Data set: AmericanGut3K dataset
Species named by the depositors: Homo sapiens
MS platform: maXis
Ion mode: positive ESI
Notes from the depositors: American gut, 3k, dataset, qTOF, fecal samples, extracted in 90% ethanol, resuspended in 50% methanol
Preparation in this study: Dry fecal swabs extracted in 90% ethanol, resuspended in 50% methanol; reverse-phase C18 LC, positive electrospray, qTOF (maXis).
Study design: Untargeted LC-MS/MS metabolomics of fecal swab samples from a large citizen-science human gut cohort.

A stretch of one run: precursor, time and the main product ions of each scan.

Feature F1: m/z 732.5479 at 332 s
MAJOR (>20%): m/z 117.092, 420.934, 732.554
MODERATE (5-20%): m/z 87.045, 115.079, 120.911, 164.941, 175.133, 289.913, 345.175, 354.219, 367.119, 381.756, 391.190

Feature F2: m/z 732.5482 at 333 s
MAJOR (>20%): m/z 233.176, 732.551
MODERATE (5-20%): m/z 81.032, 97.063, 117.091, 175.136, 291.206, 307.019, 326.218, 349.259, 431.213, 558.285, 688.937, 715.514

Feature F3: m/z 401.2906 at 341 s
MAJOR (>20%): m/z 401.289
MODERATE (5-20%): m/z 74.931, 115.960, 116.972, 133.972, 228.919, 247.163, 289.919, 325.979, 337.991, 378.002, 393.965, 399.118, 399.242

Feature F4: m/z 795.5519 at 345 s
MAJOR (>20%): m/z 795.548
MODERATE (5-20%): m/z 219.138, 333.015, 489.181, 570.054, 649.033, 691.943, 724.497, 728.950, 729.551, 758.082, 791.009, 792.448, 792.582

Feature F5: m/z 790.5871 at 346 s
MAJOR (>20%): m/z 135.076, 175.132, 305.137, 349.257, 370.947, 373.050, 452.029, 478.805, 479.000, 554.969, 622.029, 707.015, 727.033, 790.580

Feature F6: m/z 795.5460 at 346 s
MAJOR (>20%): m/z 795.544
MINOR (<5%): m/z 86.095, 115.956, 159.102, 165.933, 217.121, 362.762, 438.202, 505.344, 718.823, 751.031, 752.538, 791.596, 792.589

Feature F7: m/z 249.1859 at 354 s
MAJOR (>20%): m/z 249.187
MODERATE (5-20%): m/z 98.985, 124.088, 125.070, 125.094, 137.045, 139.072, 177.088, 193.121, 211.065, 238.974

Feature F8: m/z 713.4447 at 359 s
MAJOR (>20%): m/z 713.444
MODERATE (5-20%): m/z 140.066, 141.049, 148.084, 209.118, 292.014, 389.172, 464.373, 471.083, 471.881, 557.366, 601.197, 680.897
MINOR (<5%): m/z 366.172

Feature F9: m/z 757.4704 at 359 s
MAJOR (>20%): m/z 757.478
MODERATE (5-20%): m/z 199.097, 243.085, 243.173, 299.064, 458.310, 463.297, 602.133, 616.635, 651.024, 674.006, 712.973, 715.604, 737.664

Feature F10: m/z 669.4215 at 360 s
MAJOR (>20%): m/z 669.415
MODERATE (5-20%): m/z 209.001, 230.111, 242.101, 243.114, 418.990, 435.233, 443.977, 546.043, 552.988, 622.028, 649.830, 666.462
MINOR (<5%): m/z 540.012

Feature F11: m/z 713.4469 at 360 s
MAJOR (>20%): m/z 713.443
MODERATE (5-20%): m/z 115.074, 117.052, 117.088, 133.971, 265.167, 349.005, 455.171
MINOR (<5%): m/z 604.334, 675.052, 703.778

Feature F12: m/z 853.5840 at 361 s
MAJOR (>20%): m/z 853.592
MODERATE (5-20%): m/z 850.622
MINOR (<5%): m/z 117.083, 164.031, 175.118, 248.164, 271.151, 274.959, 449.287, 575.058, 778.512, 849.608, 851.134, 851.577

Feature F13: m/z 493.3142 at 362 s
MAJOR (>20%): m/z 493.315
MODERATE (5-20%): m/z 98.987, 143.107, 306.831, 318.220, 412.988, 472.111, 490.312
MINOR (<5%): m/z 125.968, 243.120, 367.057, 388.113, 397.805, 477.823

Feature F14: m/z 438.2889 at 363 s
MAJOR (>20%): m/z 438.293
MODERATE (5-20%): m/z 81.029, 85.103, 98.982, 164.077, 294.219, 310.154, 321.202, 369.272, 389.228, 397.204, 417.199, 436.405

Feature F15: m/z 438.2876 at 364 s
MAJOR (>20%): m/z 438.286
MODERATE (5-20%): m/z 98.982, 117.086, 121.105, 162.946, 199.172, 202.965, 292.218, 317.134, 319.819, 371.801, 390.922, 418.242, 435.233

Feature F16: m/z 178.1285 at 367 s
MAJOR (>20%): m/z 119.049, 133.101, 136.931

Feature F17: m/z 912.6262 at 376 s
MAJOR (>20%): m/z 912.628
MODERATE (5-20%): m/z 115.954, 121.102, 255.236, 301.111, 355.242, 494.838, 547.350, 551.301, 574.133, 675.402, 697.175, 789.114, 911.097

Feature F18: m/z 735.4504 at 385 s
MAJOR (>20%): m/z 735.451
MODERATE (5-20%): m/z 400.254, 464.944, 535.401, 561.308, 574.365, 632.408, 643.436, 689.436, 690.460, 731.503, 733.552

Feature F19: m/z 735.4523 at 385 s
MAJOR (>20%): m/z 735.450
MODERATE (5-20%): m/z 87.044, 225.241, 230.150, 299.188, 309.178, 316.225, 357.194, 403.176, 447.053, 689.441, 690.434, 701.498, 719.260

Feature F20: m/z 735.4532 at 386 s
MAJOR (>20%): m/z 735.453
MODERATE (5-20%): m/z 168.085, 271.199, 371.903, 437.193, 568.985, 631.398, 643.446, 689.443, 692.923, 706.375
MINOR (<5%): m/z 279.001, 371.245, 727.500

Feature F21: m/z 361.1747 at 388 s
MAJOR (>20%): m/z 361.180
MODERATE (5-20%): m/z 83.085, 121.098, 135.116, 142.949, 211.943, 265.163, 269.232, 284.987, 298.005, 304.979, 341.261, 342.207, 345.271

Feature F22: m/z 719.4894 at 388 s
MAJOR (>20%): m/z 719.498
MODERATE (5-20%): m/z 158.125, 233.051, 253.012, 358.259, 439.209, 447.010, 447.291, 496.223, 532.422, 567.929, 579.097, 626.650, 679.451

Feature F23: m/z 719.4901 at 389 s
MAJOR (>20%): m/z 719.489
MODERATE (5-20%): m/z 133.089, 465.163, 716.362, 716.927
MINOR (<5%): m/z 371.053, 376.788, 387.169, 433.870, 575.038, 672.007, 684.931

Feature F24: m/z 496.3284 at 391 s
MAJOR (>20%): m/z 496.325
MODERATE (5-20%): m/z 99.111, 189.949, 204.134, 235.990, 242.283, 244.169, 256.171, 257.180, 327.211, 352.284, 433.214, 483.791, 493.200

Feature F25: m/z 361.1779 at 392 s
MAJOR (>20%): m/z 361.177
MODERATE (5-20%): m/z 133.033, 177.087, 189.096, 237.228, 327.259, 348.129, 359.234, 359.267

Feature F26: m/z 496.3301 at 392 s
MAJOR (>20%): m/z 496.330
MODERATE (5-20%): m/z 87.042, 89.059, 117.090, 118.095, 185.912, 208.892, 313.040, 340.256, 360.850, 494.323
MINOR (<5%): m/z 420.234, 441.214

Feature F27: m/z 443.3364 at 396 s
MAJOR (>20%): m/z 443.339
MODERATE (5-20%): m/z 80.947, 117.092, 355.964, 363.807
MINOR (<5%): m/z 397.288, 398.970, 422.770

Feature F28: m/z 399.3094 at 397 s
MAJOR (>20%): m/z 115.958, 399.309
MODERATE (5-20%): m/z 102.054, 155.008, 175.980, 190.132, 244.186, 267.963, 379.942, 382.329, 397.235
MINOR (<5%): m/z 323.268, 379.229

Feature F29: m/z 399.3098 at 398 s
MAJOR (>20%): m/z 399.308
MODERATE (5-20%): m/z 125.037, 377.016, 380.319
MINOR (<5%): m/z 95.089, 115.962, 134.969, 138.055, 226.252, 245.091, 356.992, 357.996, 359.981, 366.998

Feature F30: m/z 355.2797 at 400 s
MAJOR (>20%): m/z 331.303, 355.282
MODERATE (5-20%): m/z 75.027, 80.948, 85.084, 114.091, 156.180, 159.116, 218.041, 235.132, 295.284, 315.287, 332.274
MINOR (<5%): m/z 313.282

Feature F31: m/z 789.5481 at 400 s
MAJOR (>20%): m/z 87.042, 88.044, 147.076, 203.125, 226.113, 288.172, 405.823, 463.240, 644.239, 720.467, 739.449, 744.827, 786.554, 789.553

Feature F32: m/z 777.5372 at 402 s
MAJOR (>20%): m/z 777.538
MODERATE (5-20%): m/z 133.085, 161.121, 191.122, 299.013, 311.139, 327.843, 382.260, 426.872, 497.288, 520.503, 526.690, 540.742, 761.764

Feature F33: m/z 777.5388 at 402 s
MAJOR (>20%): m/z 777.537
MODERATE (5-20%): m/z 190.902, 251.139, 422.860, 423.312, 771.588, 773.572, 774.545, 774.583
MINOR (<5%): m/z 178.897, 279.878, 383.205, 603.538, 659.333

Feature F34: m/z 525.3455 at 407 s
MAJOR (>20%): m/z 85.101, 117.094, 133.089, 157.103, 509.400, 525.350
MODERATE (5-20%): m/z 117.078, 215.159, 250.881, 255.161, 273.186, 302.209, 327.205, 510.409

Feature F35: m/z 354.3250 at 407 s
MAJOR (>20%): m/z 85.103, 113.036, 113.074, 128.093, 148.095, 331.304, 332.303, 339.327, 344.913, 354.330
MODERATE (5-20%): m/z 99.061, 177.118, 305.175, 352.304

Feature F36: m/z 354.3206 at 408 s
MAJOR (>20%): m/z 75.026, 77.003, 81.071, 99.063, 111.055, 113.081, 117.075, 131.088, 161.096, 233.148, 295.293, 310.310, 331.304, 338.336

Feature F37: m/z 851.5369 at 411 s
MAJOR (>20%): m/z 851.535
MODERATE (5-20%): m/z 87.043, 262.032, 283.262, 592.786, 805.520, 806.555, 809.578, 847.587, 847.848
MINOR (<5%): m/z 94.031, 284.270, 591.326, 793.479

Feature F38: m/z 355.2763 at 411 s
MAJOR (>20%): m/z 87.041, 99.064, 117.074, 129.071, 173.095, 235.238, 242.834, 244.216, 250.140, 263.211, 313.290, 317.281, 320.133, 331.303

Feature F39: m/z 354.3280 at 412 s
MAJOR (>20%): m/z 75.023, 86.068, 100.073, 105.037, 125.080, 141.107, 175.159, 197.041, 221.137, 244.964, 245.222, 272.975, 293.825, 331.301

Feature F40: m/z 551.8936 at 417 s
MAJOR (>20%): m/z 76.075, 137.058, 150.994, 186.125, 215.147, 233.178, 234.178, 242.281, 268.096, 337.212, 389.249, 497.345, 546.376, 550.354

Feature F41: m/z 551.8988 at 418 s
MAJOR (>20%): m/z 117.094, 157.108, 170.092, 183.187, 197.111, 208.910, 244.162, 291.213, 292.224, 344.413, 407.300, 548.289

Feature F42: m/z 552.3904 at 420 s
MAJOR (>20%): m/z 81.032, 118.095, 186.133, 195.129, 223.063, 273.188, 301.296, 364.180, 371.245, 389.247, 389.824, 459.287, 538.474, 550.287

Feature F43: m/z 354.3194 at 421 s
MAJOR (>20%): m/z 97.104, 99.062, 113.078, 135.090, 141.109, 143.088, 294.074, 295.277, 304.830, 313.288, 314.326, 331.310, 332.306, 338.033

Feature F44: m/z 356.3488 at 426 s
MAJOR (>20%): m/z 331.304, 338.342
MODERATE (5-20%): m/z 156.136, 163.151, 240.225, 303.298, 310.320, 313.292, 321.320, 332.306, 333.296, 338.295, 339.340, 354.323

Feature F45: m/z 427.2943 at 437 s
MAJOR (>20%): m/z 141.091, 184.075, 188.966, 363.299, 385.763, 385.956, 424.352

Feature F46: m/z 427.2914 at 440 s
MAJOR (>20%): m/z 163.147, 285.076, 305.168, 329.924, 334.075, 425.202

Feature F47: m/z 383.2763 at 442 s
MAJOR (>20%): m/z 383.272
MODERATE (5-20%): m/z 128.109, 204.084, 299.850, 326.096, 378.161, 381.333

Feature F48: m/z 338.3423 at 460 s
MAJOR (>20%): m/z 338.344
MODERATE (5-20%): m/z 85.082, 128.108, 128.149, 136.119, 142.122, 156.145, 204.883, 258.253, 270.249, 290.235, 303.297, 320.270, 321.317

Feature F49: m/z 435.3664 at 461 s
MAJOR (>20%): m/z 98.983
MODERATE (5-20%): m/z 99.080, 116.972, 116.996, 177.113, 179.088, 180.975, 197.014, 213.010, 268.166, 307.077, 317.277, 377.295, 391.207

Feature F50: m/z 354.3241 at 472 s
MAJOR (>20%): m/z 99.061, 331.304, 354.320
MODERATE (5-20%): m/z 77.007, 97.048, 101.040, 117.073, 129.073, 130.074, 161.101, 218.874, 251.215, 313.295, 332.294

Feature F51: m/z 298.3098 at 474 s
MAJOR (>20%): m/z 298.313
MODERATE (5-20%): m/z 83.082, 111.077, 123.117, 154.102, 165.114, 210.195, 225.044, 241.862, 256.259, 279.233, 295.871

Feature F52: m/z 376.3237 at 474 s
MAJOR (>20%): m/z 376.320
MODERATE (5-20%): m/z 177.115, 290.142, 308.118, 341.309, 368.448, 374.362

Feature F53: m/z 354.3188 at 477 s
MAJOR (>20%): m/z 331.305, 332.304, 354.317
MODERATE (5-20%): m/z 76.028, 77.007, 99.041, 143.093, 179.789, 210.114, 245.234, 285.100, 301.729, 311.167, 313.293

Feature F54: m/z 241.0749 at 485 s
MAJOR (>20%): m/z 85.102, 99.117, 224.193
MODERATE (5-20%): m/z 234.063

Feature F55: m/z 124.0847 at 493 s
MAJOR (>20%): m/z 124.087
MODERATE (5-20%): m/z 123.052, 123.093, 124.045

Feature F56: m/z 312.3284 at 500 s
MAJOR (>20%): m/z 312.325
MODERATE (5-20%): m/z 97.101, 125.096, 144.141, 177.030, 240.179, 255.067, 268.097, 270.280, 272.283, 293.228, 296.304, 308.889, 310.311

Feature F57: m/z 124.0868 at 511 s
MAJOR (>20%): m/z 124.087
MODERATE (5-20%): m/z 84.054

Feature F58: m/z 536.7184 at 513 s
MAJOR (>20%): m/z 117.090, 282.277, 283.281
MODERATE (5-20%): m/z 146.109, 149.061, 175.135, 186.128, 198.905, 233.179, 244.172, 273.695, 281.056, 300.312, 327.220

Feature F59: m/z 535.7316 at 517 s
MAJOR (>20%): m/z 81.031, 99.078, 117.090, 175.132, 215.141, 233.175, 244.167, 282.279, 283.284
MODERATE (5-20%): m/z 195.156, 198.912, 205.159, 223.066, 389.242

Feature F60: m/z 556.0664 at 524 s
MAJOR (>20%): m/z 117.091, 175.135, 186.126
MODERATE (5-20%): m/z 81.029, 99.080, 118.093, 157.106, 233.172, 244.167, 259.851, 291.215, 302.720, 553.311, 554.365

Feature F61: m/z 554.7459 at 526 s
MAJOR (>20%): m/z 117.091, 157.105, 157.121, 175.130, 186.126, 233.175, 291.218
MODERATE (5-20%): m/z 81.029, 118.093, 146.112, 204.154, 389.268, 447.289, 552.520

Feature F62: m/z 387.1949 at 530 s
MAJOR (>20%): m/z 387.199
MODERATE (5-20%): m/z 109.063, 155.966, 223.076, 225.045, 277.103, 339.324, 341.195, 385.257, 385.289
MINOR (<5%): m/z 219.975

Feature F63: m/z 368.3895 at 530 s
MAJOR (>20%): m/z 135.115, 153.122, 162.899, 183.190, 200.183, 207.108, 267.068, 285.009, 348.114
MODERATE (5-20%): m/z 299.062

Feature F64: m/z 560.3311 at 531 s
MAJOR (>20%): m/z 81.031, 81.074, 85.050, 87.046, 117.092, 157.097, 175.131, 177.113, 203.178, 254.791, 313.224, 351.216, 438.284, 515.326

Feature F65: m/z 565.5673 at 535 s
MAJOR (>20%): m/z 117.092, 282.279, 283.279, 310.312, 327.343, 565.571
MODERATE (5-20%): m/z 108.088, 175.126, 233.175, 281.292, 299.306, 309.324, 311.315, 328.338

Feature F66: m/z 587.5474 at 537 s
MAJOR (>20%): m/z 87.043, 117.087, 396.943, 558.019, 584.461, 587.553
MODERATE (5-20%): m/z 81.031, 100.086, 203.123, 224.177, 244.922, 352.021, 413.978, 496.006

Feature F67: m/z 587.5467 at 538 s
MAJOR (>20%): m/z 558.020, 587.551
MODERATE (5-20%): m/z 118.091, 206.972, 246.922, 391.984, 393.972, 413.983, 414.984, 475.193, 476.001, 494.008, 495.929, 531.241

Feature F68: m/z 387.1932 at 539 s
MAJOR (>20%): m/z 271.011, 341.191, 385.209, 385.264
MODERATE (5-20%): m/z 125.089, 127.111, 198.190, 207.219, 243.075, 284.817, 338.352, 339.336, 359.068, 385.344

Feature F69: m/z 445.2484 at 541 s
MAJOR (>20%): m/z 151.073, 225.947, 262.109, 317.692, 399.236, 402.251, 443.301, 443.336
MODERATE (5-20%): m/z 123.114, 214.059, 287.145, 341.192, 360.012, 443.269

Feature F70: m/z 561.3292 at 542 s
MAJOR (>20%): m/z 282.280, 310.311
MODERATE (5-20%): m/z 281.297, 299.307, 309.326, 327.335, 559.382
MINOR (<5%): m/z 283.277, 561.322

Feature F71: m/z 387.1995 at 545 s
MAJOR (>20%): m/z 385.263, 387.199
MODERATE (5-20%): m/z 89.056, 173.115, 175.056, 205.159, 257.105, 279.034, 283.157, 297.193, 311.766, 332.770, 341.192, 385.342

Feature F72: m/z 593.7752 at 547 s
MAJOR (>20%): m/z 117.091, 175.131, 186.126, 233.173, 302.207, 310.310
MODERATE (5-20%): m/z 81.032, 99.079, 115.080, 157.102, 244.168, 309.325, 350.269, 590.410

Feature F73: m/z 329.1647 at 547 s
MAJOR (>20%): m/z 89.063, 98.984, 129.090, 158.960, 176.996, 204.209, 212.958, 225.108, 235.105, 241.857, 245.216, 283.146, 284.157, 310.304

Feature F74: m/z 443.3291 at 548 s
MAJOR (>20%): m/z 317.717, 399.227, 441.312, 443.324
MODERATE (5-20%): m/z 117.094, 118.922, 161.138, 226.019, 323.222, 335.341, 359.173, 362.750, 380.835, 387.236

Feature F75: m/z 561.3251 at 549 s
MAJOR (>20%): m/z 282.280, 299.306, 310.311, 559.387, 561.322
MODERATE (5-20%): m/z 281.297, 283.282, 309.323, 327.335, 559.513
MINOR (<5%): m/z 84.045, 87.042, 176.138, 282.230

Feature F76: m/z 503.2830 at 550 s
MAJOR (>20%): m/z 503.282
MODERATE (5-20%): m/z 157.120, 173.134, 180.865, 361.127, 500.337, 501.347, 501.367
MINOR (<5%): m/z 135.116, 178.167, 265.185, 327.109, 412.267, 500.408

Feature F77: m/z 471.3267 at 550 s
MAJOR (>20%): m/z 471.324
MODERATE (5-20%): m/z 100.039, 181.015, 233.110, 251.271, 255.949, 278.202, 300.989, 338.821, 423.389, 469.258, 469.320

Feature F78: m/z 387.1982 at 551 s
MAJOR (>20%): m/z 385.252, 387.197
MODERATE (5-20%): m/z 123.121, 125.137, 133.975, 220.033, 225.033, 236.171, 339.348, 340.355, 341.067, 341.198, 384.431, 385.202

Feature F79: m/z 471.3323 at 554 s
MAJOR (>20%): m/z 471.330
MODERATE (5-20%): m/z 81.072, 126.073, 184.886, 187.151, 266.098, 468.360, 469.322, 469.415
MINOR (<5%): m/z 123.083, 165.089, 175.135, 251.043, 384.787

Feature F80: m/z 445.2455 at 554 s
MAJOR (>20%): m/z 399.232, 443.333, 445.242
MODERATE (5-20%): m/z 149.024, 203.130, 334.046, 337.227, 342.166, 353.227, 354.891, 377.325, 384.323
MINOR (<5%): m/z 424.346, 442.365

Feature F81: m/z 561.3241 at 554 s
MAJOR (>20%): m/z 282.280, 310.310, 559.378, 561.322
MODERATE (5-20%): m/z 87.040, 117.090, 151.909, 190.910, 281.295, 299.308, 309.329, 327.334, 516.328, 559.521

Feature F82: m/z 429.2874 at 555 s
MAJOR (>20%): m/z 427.301
MODERATE (5-20%): m/z 109.098, 135.127, 167.071, 168.055, 208.920, 208.986, 215.061, 255.123, 334.773, 369.236, 422.303, 426.469, 427.209

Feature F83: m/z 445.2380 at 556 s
MAJOR (>20%): m/z 443.333
MODERATE (5-20%): m/z 84.042, 107.966, 133.083, 165.083, 167.024, 167.056, 181.952, 219.035, 279.140, 341.019, 341.195, 359.023, 399.233

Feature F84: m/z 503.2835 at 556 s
MAJOR (>20%): m/z 501.341, 503.282
MODERATE (5-20%): m/z 117.092, 121.029, 137.103, 154.110, 263.087, 334.892, 354.180, 437.300, 446.241, 457.297, 458.290, 501.304

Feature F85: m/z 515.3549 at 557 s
MAJOR (>20%): m/z 515.351
MODERATE (5-20%): m/z 133.090, 237.244, 251.048, 256.270, 262.836, 283.269, 285.855, 311.285, 471.349, 497.354, 512.506, 512.883, 513.353

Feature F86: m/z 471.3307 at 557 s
MAJOR (>20%): m/z 471.330
MODERATE (5-20%): m/z 87.043, 123.078, 176.159, 177.097, 217.161, 247.214, 271.122, 275.108, 275.251, 426.220, 468.417
MINOR (<5%): m/z 452.101, 469.320

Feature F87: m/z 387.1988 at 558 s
MAJOR (>20%): m/z 385.258, 385.289, 387.201
MODERATE (5-20%): m/z 124.127, 193.124, 247.236, 260.057, 283.125, 385.215
MINOR (<5%): m/z 254.231, 302.787, 325.088, 327.068

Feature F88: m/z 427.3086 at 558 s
MAJOR (>20%): m/z 97.098, 121.028, 133.085, 189.123, 190.124, 198.070, 215.064, 215.198, 216.021, 345.263, 347.257, 355.349, 382.349, 425.384

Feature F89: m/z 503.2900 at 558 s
MAJOR (>20%): m/z 503.284
MODERATE (5-20%): m/z 117.091, 121.091, 130.044, 133.065, 191.104, 242.283, 259.240, 264.210, 309.226, 366.282, 457.274, 501.334, 501.392

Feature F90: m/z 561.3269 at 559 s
MAJOR (>20%): m/z 282.279, 299.302, 309.325, 310.313, 559.381, 559.514, 561.327
MODERATE (5-20%): m/z 84.051, 117.094, 190.906, 281.304, 310.228, 515.109, 558.053

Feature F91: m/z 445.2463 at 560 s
MAJOR (>20%): m/z 443.334
MODERATE (5-20%): m/z 149.032, 162.904, 175.132, 209.121, 301.164, 360.032, 385.217, 399.238, 400.232, 443.016
